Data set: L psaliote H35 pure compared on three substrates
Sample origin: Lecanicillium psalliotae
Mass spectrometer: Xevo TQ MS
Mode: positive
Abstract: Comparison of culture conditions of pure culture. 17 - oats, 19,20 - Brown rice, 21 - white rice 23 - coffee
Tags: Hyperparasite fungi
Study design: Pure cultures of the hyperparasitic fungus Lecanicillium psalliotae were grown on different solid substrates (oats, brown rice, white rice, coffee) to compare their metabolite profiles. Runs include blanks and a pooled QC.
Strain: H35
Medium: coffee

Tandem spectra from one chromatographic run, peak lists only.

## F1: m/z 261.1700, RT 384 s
m/z 189.1618:0.76,201.1287:0.93,202.1245:0.93,237.1587:0.71,239.2452:0.83,241.1212:0.78,243.2111:0.76,244.0293:1.00,246.1449:0.89,249.1276:0.95

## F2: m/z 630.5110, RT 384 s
m/z 330.2067:0.21,372.2148:0.23,564.4370:0.09,576.4349:0.07,594.4503:0.62,595.4540:0.28,596.4680:0.11,612.4606:1.00,613.4643:0.40,614.4716:0.08

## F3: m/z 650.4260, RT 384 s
m/z 183.1174:0.07,251.1764:0.15,252.1833:0.07,274.0687:1.00,275.0731:0.17,276.0846:0.16,293.2264:0.15,377.3198:0.74,378.3229:0.20,650.4257:0.11

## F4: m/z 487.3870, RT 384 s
m/z 132.0796:0.03,160.0759:1.00,161.0791:0.15,177.1025:0.04,449.3009:0.48,450.3079:0.10,469.3756:0.06,470.3565:0.06,470.3789:0.06,487.3831:0.29

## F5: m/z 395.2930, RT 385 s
m/z 199.1117:0.04,200.1138:0.06,225.1614:0.04,253.1521:0.05,254.1621:0.06,268.1805:0.45,269.1858:1.00,270.1901:0.22,271.1783:0.06,336.2752:0.05

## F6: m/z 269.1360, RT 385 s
m/z 174.1114:0.12,197.1341:0.21,209.1295:0.23,211.1481:0.12,224.1508:0.35,225.1600:0.22,226.1686:0.29,228.2321:0.45,253.1573:1.00,254.1644:0.17

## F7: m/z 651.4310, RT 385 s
m/z 183.1113:0.06,251.1788:0.14,252.1922:0.10,253.1927:0.10,274.0677:1.00,275.0726:0.20,276.0831:0.20,293.2247:0.11,377.3180:0.68,378.3239:0.33

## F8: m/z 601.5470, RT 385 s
m/z 79.0596:0.81,81.0668:0.77,95.0864:1.00,121.1017:0.86,167.0396:0.89,177.1297:0.87,263.1606:0.84,265.2556:0.82,300.2790:0.93,561.3390:0.97

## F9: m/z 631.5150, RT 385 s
m/z 330.2047:0.63,337.2678:0.23,372.2188:0.25,594.4436:0.61,595.4454:0.38,596.4617:0.24,599.3524:0.32,612.4576:1.00,614.4603:0.34,631.5215:0.44

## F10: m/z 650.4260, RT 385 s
m/z 251.1796:0.16,252.1892:0.05,253.1941:0.11,274.0687:1.00,275.0714:0.11,276.0826:0.10,293.2217:0.11,377.3192:0.70,378.3232:0.16,379.3224:0.05

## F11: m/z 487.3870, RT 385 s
m/z 160.0755:1.00,161.0792:0.10,259.1315:0.03,447.2784:0.04,449.3015:0.59,450.3097:0.05,469.3793:0.06,470.3605:0.12,487.3922:0.18

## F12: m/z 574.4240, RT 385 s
m/z 197.0673:0.14,294.1451:0.61,390.3415:0.16,488.1908:0.11,519.3979:0.17,528.3931:0.17,546.3851:1.00,547.3978:0.17,556.3740:0.15,557.3749:0.15

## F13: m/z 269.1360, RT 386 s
m/z 145.0994:0.12,209.1316:0.22,211.1488:0.17,224.1554:0.46,225.1647:0.36,226.1696:0.21,228.2323:0.26,235.1498:0.17,253.1570:1.00,254.1635:0.36

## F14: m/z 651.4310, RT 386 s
m/z 225.1616:0.11,253.1964:0.10,274.0681:1.00,275.0677:0.09,276.0833:0.11,293.2254:0.17,339.2885:0.11,377.3070:0.18,377.3263:0.35,378.3218:0.40

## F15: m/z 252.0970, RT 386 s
m/z 171.1159:0.29,195.1164:0.74,197.0986:0.43,197.1312:0.43,209.1297:1.00,211.1068:0.28,211.1470:0.31,223.1454:0.26,235.1461:0.28,237.1639:0.29

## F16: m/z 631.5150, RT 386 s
m/z 215.1756:0.28,243.2174:0.27,318.1820:0.28,351.1807:0.37,351.2476:0.30,596.4614:0.36,612.4677:0.32,613.4652:0.57,614.4688:0.28,631.5104:1.00

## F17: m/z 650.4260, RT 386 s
m/z 251.1781:0.25,253.1914:0.08,274.0678:1.00,275.0666:0.11,275.0795:0.08,276.0890:0.07,293.2290:0.12,294.2307:0.07,377.3210:0.75,378.3231:0.20

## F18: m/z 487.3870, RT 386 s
m/z 160.0760:1.00,161.0773:0.26,308.9023:0.07,360.1775:0.06,449.3000:0.58,449.3439:0.07,450.3090:0.11,469.3504:0.06,469.3827:0.15,470.3714:0.12

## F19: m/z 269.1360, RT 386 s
m/z 183.1176:0.09,209.1331:0.23,211.1438:0.08,224.1554:0.51,225.1630:0.19,226.1730:0.14,228.2302:0.08,235.1473:0.12,253.1594:1.00,254.1627:0.28

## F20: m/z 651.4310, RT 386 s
m/z 183.1116:0.08,251.1788:0.23,253.1892:0.14,274.0687:1.00,275.0691:0.27,276.0857:0.17,293.2236:0.18,353.2854:0.08,377.3190:0.79,378.3263:0.39

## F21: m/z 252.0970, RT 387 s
m/z 195.1176:0.74,197.0948:0.61,197.1285:0.29,198.1023:0.40,209.1316:1.00,210.1341:0.37,219.2084:0.80,235.1481:0.47,237.1635:0.49,237.2185:0.71

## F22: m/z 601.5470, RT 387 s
m/z 81.0738:1.00,167.0344:0.71,177.0965:0.62,201.0413:0.71,206.0721:0.75,300.2859:0.61,326.1421:0.71,373.2846:0.89,560.5002:0.62,570.3187:0.61

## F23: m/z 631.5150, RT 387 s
m/z 275.1383:0.68,304.1342:0.59,353.2693:0.55,356.1952:0.58,426.1863:1.00,499.1613:0.54,500.1689:0.54,612.3967:0.88,613.4669:0.94,616.4780:0.67

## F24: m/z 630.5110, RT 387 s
m/z 173.1346:0.28,218.0796:0.30,246.1434:0.34,269.1978:0.28,349.2313:0.34,355.1863:0.45,378.3183:0.38,590.2752:0.33,612.4720:0.44,630.5111:1.00

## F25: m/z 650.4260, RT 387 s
m/z 183.1177:0.08,251.1801:0.11,253.1900:0.11,274.0680:1.00,275.0683:0.08,276.0689:0.08,293.2335:0.13,377.3197:0.62,378.3101:0.09,378.3325:0.11

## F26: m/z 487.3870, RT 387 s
m/z 160.0741:1.00,266.1765:0.10,400.2045:0.19,409.2332:0.08,449.3040:0.59,469.2982:0.11,469.3531:0.10,469.3847:0.13,470.3527:0.11,487.3853:0.56

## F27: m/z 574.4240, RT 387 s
m/z 171.1174:0.28,294.1393:0.49,390.3342:0.22,528.3769:0.33,529.3847:0.35,546.3860:1.00,546.4114:0.55,547.4005:0.20,548.4102:0.22,557.3695:0.18

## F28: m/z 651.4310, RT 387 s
m/z 251.1768:0.07,253.1844:0.09,253.1971:0.09,274.0665:1.00,275.0736:0.17,293.2218:0.12,294.2254:0.07,377.3201:0.52,378.3224:0.26,651.4258:0.15

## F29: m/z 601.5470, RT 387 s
m/z 133.1014:0.56,167.0318:1.00,251.1775:0.55,253.1848:0.65,255.0989:0.56,263.1594:0.60,263.2322:0.47,300.2889:0.54,301.1778:0.61,412.2961:0.96

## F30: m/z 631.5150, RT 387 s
m/z 157.0188:0.56,304.2177:0.40,337.2766:0.44,347.1865:0.38,356.2131:0.38,377.3198:0.43,475.3508:0.54,475.5101:0.72,591.3975:0.42,613.3970:1.00

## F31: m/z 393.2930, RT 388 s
m/z 199.1115:0.06,211.1471:0.04,253.1581:0.06,267.1743:0.13,268.1823:1.00,269.1867:0.28,270.1899:0.04,335.2733:0.05

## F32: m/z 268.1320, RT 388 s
m/z 172.0883:0.07,209.1317:0.20,211.1468:0.10,223.1465:0.08,224.1550:0.40,225.1612:0.21,226.1715:0.19,235.1459:0.09,253.1581:1.00,254.1626:0.18

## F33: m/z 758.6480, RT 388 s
m/z 86.0966:0.07,124.9997:0.05,184.0736:1.00,185.0768:0.05,480.3662:0.03,498.3775:0.10

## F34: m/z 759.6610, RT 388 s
m/z 86.0964:0.07,124.9999:0.05,184.0737:1.00,185.0757:0.08,480.3682:0.06,498.3788:0.17,499.3829:0.04

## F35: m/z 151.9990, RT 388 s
m/z 114.0444:0.86,127.0550:1.00,129.0672:0.72

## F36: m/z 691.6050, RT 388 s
m/z 274.0638:0.76,377.3166:0.39,660.4573:1.00,661.4683:0.34,673.5297:0.51,674.5403:0.15,691.6112:0.35

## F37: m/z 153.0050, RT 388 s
m/z 115.0542:1.00,127.0536:0.46,138.0018:0.52,141.0717:0.75,151.0463:0.46,151.0565:0.96

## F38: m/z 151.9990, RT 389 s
m/z 128.0622:0.86,129.0737:1.00

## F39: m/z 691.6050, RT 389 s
m/z 274.0600:0.79,320.1752:0.26,660.4647:1.00,660.4888:0.53,661.4636:0.50,673.5106:0.29,673.5427:0.22

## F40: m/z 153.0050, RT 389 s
m/z 115.0532:0.32,115.9640:0.36,117.9642:0.27,128.0580:0.36,129.0694:0.76,141.0669:0.74,151.0535:1.00

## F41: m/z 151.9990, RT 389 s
m/z 88.0057:0.78,114.0426:0.76,115.0548:1.00,127.0554:0.70,141.0816:0.80

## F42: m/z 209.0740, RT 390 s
m/z 165.0680:0.27,167.0848:0.89,168.0925:0.69,169.1044:0.52,179.0848:0.30,180.0904:0.28,181.1006:1.00,183.1212:0.37,194.1081:0.43,195.1143:0.38

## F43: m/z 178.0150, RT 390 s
m/z 98.9610:1.00,139.0548:0.14,139.9892:0.58,152.0640:0.15,153.0683:0.13,162.0732:0.06,165.0715:0.42,166.0766:0.52,167.0816:0.07,176.0578:0.06

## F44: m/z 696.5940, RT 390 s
m/z 119.0893:0.11,276.2681:0.37,485.3376:0.16,516.4762:0.11,518.4966:0.12,534.4951:0.10,639.4962:1.00,640.5080:0.12,679.4321:0.15,696.6019:0.15

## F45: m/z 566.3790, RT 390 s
m/z 251.1706:0.09,252.1832:0.09,293.2281:0.20,377.3195:1.00,378.3013:0.15,378.3282:0.36,467.2303:0.12,525.3560:0.20,526.3616:0.18,566.3735:0.23

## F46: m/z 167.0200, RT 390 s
m/z 127.0530:0.33,128.0642:0.15,141.0698:0.33,145.0647:0.09,152.0580:0.18,152.0669:0.22,153.0686:0.77,154.0761:0.48,155.0847:0.14,165.0696:1.00

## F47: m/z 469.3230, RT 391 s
m/z 149.0509:0.32,187.1568:0.33,236.1549:0.36,368.3486:0.41,394.1631:0.41,398.1171:0.50,426.4779:0.35,429.2581:0.41,431.2893:1.00,452.3572:0.76

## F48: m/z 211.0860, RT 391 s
m/z 155.0847:0.45,168.0966:0.23,169.1002:1.00,180.0910:0.26,182.1078:0.39,183.1147:0.70,193.0987:0.27,195.1128:0.36,196.1235:0.76,197.1295:0.23

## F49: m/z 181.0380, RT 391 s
m/z 98.9617:0.76,100.9583:0.43,125.0019:0.29,139.9889:0.47,141.0670:0.37,153.0697:0.36,155.0847:0.49,165.0691:0.96,166.0772:1.00,167.0836:0.38

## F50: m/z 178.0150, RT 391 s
m/z 98.9617:1.00,139.9879:0.52,152.0625:0.11,153.0701:0.17,162.0766:0.09,165.0690:0.76,166.0766:0.72,167.0875:0.10,176.0585:0.17,176.0684:0.10

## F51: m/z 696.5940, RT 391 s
m/z 262.2491:0.18,276.2697:0.40,377.3103:0.17,433.3869:0.13,453.3182:0.10,517.4896:0.12,518.4988:0.21,639.4898:1.00,679.4272:0.19,679.4521:0.15

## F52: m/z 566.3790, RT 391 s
m/z 190.0462:0.15,251.1810:0.19,253.1951:0.19,293.2197:0.10,377.3204:1.00,378.3244:0.32,525.3550:0.29,526.3532:0.16,527.3149:0.13,566.3723:0.17

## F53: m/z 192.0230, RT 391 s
m/z 138.0655:0.82,151.0538:1.00,152.0529:0.17,153.0759:0.08,165.0729:0.20,166.0779:0.05,167.0829:0.09,178.0795:0.32,179.0884:0.15,180.0912:0.20

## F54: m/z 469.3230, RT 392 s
m/z 160.0746:0.72,176.1042:0.31,357.1978:0.31,359.0868:0.43,382.1474:0.34,394.2878:0.41,428.3466:0.37,431.2900:1.00,452.3162:0.47,453.3411:0.41

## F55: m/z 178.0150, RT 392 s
m/z 98.9615:1.00,116.9695:0.08,139.9878:0.64,152.0589:0.14,153.0753:0.08,165.0715:0.99,166.0757:0.46,166.2174:0.10,167.0825:0.13,176.0625:0.41

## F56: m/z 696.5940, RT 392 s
m/z 262.2456:0.11,276.2718:0.43,368.3181:0.09,463.6816:0.08,516.4604:0.10,516.4914:0.07,519.4750:0.09,552.4578:0.08,639.4938:1.00,640.4943:0.10

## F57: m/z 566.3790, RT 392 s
m/z 190.0466:0.11,251.1764:0.16,253.1974:0.07,293.2262:0.10,297.2755:0.08,309.1751:0.09,354.2256:0.11,377.3190:1.00,378.3267:0.15,525.3486:0.10

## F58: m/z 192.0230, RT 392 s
m/z 138.0670:0.41,139.0735:0.07,151.0548:1.00,152.0542:0.08,165.0684:0.10,167.0766:0.10,177.0756:0.11,178.0801:0.32,179.0823:0.14,180.0931:0.10

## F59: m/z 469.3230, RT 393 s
m/z 70.0666:0.33,160.0772:1.00,277.1835:0.57,313.8576:0.85,427.1729:0.52,431.2771:0.62,431.2987:0.46,437.2489:0.42,451.2395:0.64,451.4760:0.83

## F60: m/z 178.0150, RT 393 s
m/z 98.9609:1.00,139.9848:0.19,139.9944:0.16,152.0590:0.07,153.0632:0.10,153.0757:0.08,165.0700:1.00,166.0772:0.71,167.0851:0.17

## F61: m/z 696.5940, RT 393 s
m/z 262.2175:0.14,262.2561:0.18,276.2571:0.14,276.2710:0.25,639.4661:0.42,639.4993:1.00,640.5009:0.14,655.2703:0.13,679.4450:0.22,680.4519:0.18

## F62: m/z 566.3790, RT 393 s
m/z 107.0836:0.11,183.1167:0.11,251.1807:0.16,293.2299:0.12,368.3666:0.14,377.3214:1.00,378.3229:0.33,525.3361:0.14,525.3595:0.44,526.3648:0.15

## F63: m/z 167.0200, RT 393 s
m/z 127.0538:0.53,127.0644:0.11,128.0574:0.17,141.0689:1.00,152.0616:0.60,153.0702:0.97,154.0811:0.30,155.0850:0.28,156.0863:0.07,165.0698:0.73

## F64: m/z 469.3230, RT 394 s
m/z 109.0970:0.33,160.0748:0.29,175.1539:0.21,189.0554:1.00,285.0887:0.22,300.0762:0.25,431.2866:1.00,432.3111:0.42,453.2956:0.33,455.2903:0.43

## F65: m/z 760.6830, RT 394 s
m/z 86.0972:0.09,124.9983:0.06,184.0734:1.00,185.0764:0.16,186.0780:0.05,236.1520:0.07,480.3705:0.21,481.3720:0.08,498.3785:0.68,499.3780:0.15

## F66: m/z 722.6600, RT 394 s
m/z 236.1503:0.09,346.0898:0.12,442.3513:0.26,443.3542:0.07,460.3616:1.00,461.3646:0.23,480.3667:0.24,498.3785:0.23,498.3987:0.10,499.3744:0.08

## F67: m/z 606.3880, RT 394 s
m/z 230.0418:0.31,251.1834:0.16,253.1957:0.15,283.2433:0.14,293.2255:0.12,377.3046:0.31,377.3210:1.00,378.3261:0.41,379.3292:0.08,566.3534:0.07

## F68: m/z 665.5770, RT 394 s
m/z 139.0744:0.56,254.2020:0.38,353.2657:1.00,387.0952:0.68,409.2605:0.56,409.2913:0.42,480.4208:0.54,502.2407:0.64,508.3251:0.34,649.4216:0.53

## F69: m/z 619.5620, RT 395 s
m/z 107.0857:0.36,121.0994:0.94,135.1260:0.34,224.0981:0.29,252.2041:0.38,263.2438:0.39,423.3317:0.30,563.2535:1.00,603.4844:0.28,604.2202:0.40

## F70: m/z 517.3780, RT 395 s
m/z 262.2515:0.36,263.2550:0.06,264.2667:0.07,476.3171:0.05,479.2695:0.04,479.3081:0.06,479.3383:0.05,480.3145:0.04,483.3081:0.04,517.3709:1.00

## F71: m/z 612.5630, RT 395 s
m/z 164.1089:0.47,173.1340:0.55,221.1245:0.42,234.0771:0.69,260.1342:0.55,291.2162:0.43,404.1535:0.60,477.3743:0.75,571.3541:0.42,574.4785:1.00

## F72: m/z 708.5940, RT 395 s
m/z 252.2339:0.30,259.2408:0.14,276.2692:1.00,277.2639:0.16,348.2888:0.17,498.4675:0.21,510.4674:0.42,511.4720:0.22,528.4751:0.32,530.4898:0.22

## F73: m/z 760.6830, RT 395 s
m/z 86.0911:0.03,86.1007:0.04,125.0008:0.07,184.0733:1.00,185.0757:0.16,236.1479:0.07,480.3666:0.16,481.3751:0.05,498.3769:0.69,499.3850:0.20

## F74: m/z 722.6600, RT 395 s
m/z 144.1038:0.06,236.1497:0.33,346.0874:0.14,442.3489:0.31,443.3566:0.08,460.3625:1.00,461.3621:0.23,480.3652:0.16,498.3771:0.33,499.3829:0.11

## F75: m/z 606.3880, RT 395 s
m/z 183.1175:0.11,225.1682:0.09,230.0409:0.36,251.1763:0.18,252.1845:0.13,253.1956:0.15,293.2271:0.19,377.3196:1.00,378.3208:0.32,567.3535:0.08

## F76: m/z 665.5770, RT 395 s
m/z 292.0855:0.48,311.2726:0.49,353.2747:0.83,377.3146:1.00,394.2113:0.45,409.2905:0.66,481.4373:0.78,500.1354:0.49,620.2686:0.46,632.4261:0.70

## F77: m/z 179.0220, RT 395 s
m/z 98.9595:1.00,100.9579:0.24,139.9899:0.36,140.0476:0.12,155.0861:0.47,165.0687:0.75,165.0821:0.17,166.0676:0.55,166.0793:0.43,167.0856:0.49

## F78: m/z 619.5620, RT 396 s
m/z 83.0817:1.00,107.0837:0.85,109.1020:0.95,149.1324:0.93,213.0896:0.64,336.2624:0.64,391.2995:0.68,446.3309:0.67,505.5322:0.64,588.3675:0.78

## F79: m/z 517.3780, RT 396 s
m/z 184.0692:0.08,199.0591:0.09,262.2521:0.46,263.2536:0.21,264.2718:0.14,479.3314:0.17,479.3538:0.29,489.2832:0.09,503.3006:0.09,517.3704:1.00

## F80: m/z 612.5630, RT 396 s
m/z 120.0397:0.47,127.0564:0.50,177.1454:0.42,294.1006:0.51,327.1707:0.41,481.3951:0.44,486.2271:0.60,574.4816:0.62,575.2931:0.42,581.3052:1.00

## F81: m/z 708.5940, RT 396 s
m/z 252.2318:0.27,276.2677:1.00,277.2688:0.17,348.2837:0.13,482.4640:0.15,510.4648:0.57,512.4769:0.15,528.4795:0.33,529.4846:0.18,530.4859:0.22

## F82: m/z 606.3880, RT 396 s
m/z 161.1353:0.06,230.0429:0.43,251.1798:0.16,252.1894:0.08,253.1942:0.16,293.2263:0.24,294.2257:0.14,377.3204:1.00,378.3237:0.41,567.3349:0.07

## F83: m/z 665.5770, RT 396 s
m/z 191.0745:0.57,225.0790:0.76,252.1794:0.66,353.2661:0.85,370.2647:0.35,377.3260:0.63,425.1612:1.00,482.1513:0.95,636.3337:0.35,650.4251:0.65

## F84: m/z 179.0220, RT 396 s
m/z 98.9633:1.00,115.0515:0.15,140.9930:0.42,155.0870:0.30,164.0581:0.14,165.0682:0.27,165.0769:0.15,166.0794:0.46,167.0815:0.15,168.0927:0.13

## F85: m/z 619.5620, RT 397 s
m/z 125.1332:0.72,160.0645:0.48,161.1303:1.00,245.9973:0.40,298.0588:0.46,316.2392:0.37,336.3676:0.57,446.3230:0.60,581.3020:0.40,604.4969:0.39

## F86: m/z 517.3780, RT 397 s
m/z 262.2535:0.60,263.2446:0.04,263.2609:0.07,264.2681:0.17,391.2299:0.06,477.3225:0.05,479.2921:0.07,479.3521:0.34,498.5124:0.04,517.3722:1.00

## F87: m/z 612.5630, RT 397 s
m/z 151.1151:0.42,283.2589:0.48,299.1406:0.46,315.1724:0.75,353.0852:0.57,377.3192:0.67,469.1981:0.51,487.2758:0.56,574.4902:1.00,597.4736:0.52

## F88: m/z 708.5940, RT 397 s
m/z 252.2314:0.56,276.2697:1.00,277.2726:0.27,348.2830:0.21,482.4680:0.44,498.4726:0.22,510.4662:0.82,511.4694:0.34,528.4772:0.59,530.4922:0.29

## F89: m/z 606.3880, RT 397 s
m/z 230.0415:0.24,231.0465:0.09,237.1630:0.05,251.1795:0.14,252.1856:0.06,253.1959:0.12,283.2470:0.04,293.2277:0.19,377.3206:1.00,378.3231:0.26

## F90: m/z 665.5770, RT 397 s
m/z 130.0681:0.76,139.0734:0.87,173.0723:0.70,184.0704:0.68,200.1544:0.86,217.1008:0.57,380.2440:0.63,409.3002:0.41,496.2706:0.40,510.2039:1.00

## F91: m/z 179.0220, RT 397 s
m/z 98.9613:1.00,100.9537:0.18,139.9878:0.20,141.9864:0.13,153.0635:0.09,155.0849:0.11,165.0696:0.30,166.0698:0.11,166.0827:0.20,167.0855:0.11

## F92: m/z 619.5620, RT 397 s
m/z 97.0998:0.46,109.1039:0.50,149.1335:0.47,160.0761:0.77,173.9928:0.46,193.1568:0.46,252.1945:0.62,321.1705:0.48,432.3904:1.00,601.4062:0.76

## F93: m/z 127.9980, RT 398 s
m/z 78.0480:0.88,91.0515:1.00,103.0554:0.94,115.0598:0.86

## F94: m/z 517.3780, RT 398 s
m/z 262.2388:0.07,262.2534:0.26,263.2534:0.06,264.2697:0.05,404.3483:0.05,438.1939:0.02,476.3277:0.02,479.3044:0.04,479.3523:0.20,517.3704:1.00

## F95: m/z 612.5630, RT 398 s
m/z 137.0977:0.62,182.0806:0.37,320.0741:0.41,427.2682:0.43,478.3321:0.36,490.3913:0.48,567.3644:0.65,574.4814:1.00,578.3578:0.49,596.4787:0.44

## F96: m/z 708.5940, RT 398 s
m/z 252.2318:0.40,276.2691:1.00,277.2720:0.22,348.2879:0.12,482.4729:0.19,498.4732:0.12,510.4665:0.60,511.4692:0.19,528.4788:0.34,530.4924:0.21

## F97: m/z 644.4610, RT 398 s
m/z 136.0614:0.50,230.0417:0.09,253.1883:0.08,253.2126:0.07,268.1043:0.74,269.1061:0.13,293.2271:0.12,377.3197:1.00,378.3119:0.12,378.3330:0.22

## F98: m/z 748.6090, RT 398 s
m/z 265.1870:0.08,268.1277:0.05,381.2560:0.05,399.2256:0.06,468.3676:0.09,486.3825:0.18,498.3723:0.06,504.3656:0.07,708.4410:0.08,748.6120:1.00

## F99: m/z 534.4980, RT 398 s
m/z 163.1475:0.04,245.2227:0.05,250.2472:0.05,262.2529:1.00,263.2521:0.23,264.2692:0.07,280.2528:0.03,280.2690:0.04,509.3969:0.04,534.4919:0.10

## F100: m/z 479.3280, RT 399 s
m/z 167.0307:0.07,324.2022:0.10,382.1423:0.04,406.3089:0.05,434.3072:0.16,435.3115:0.07,436.3056:0.05,461.3156:1.00,462.3134:0.52,463.3038:0.08
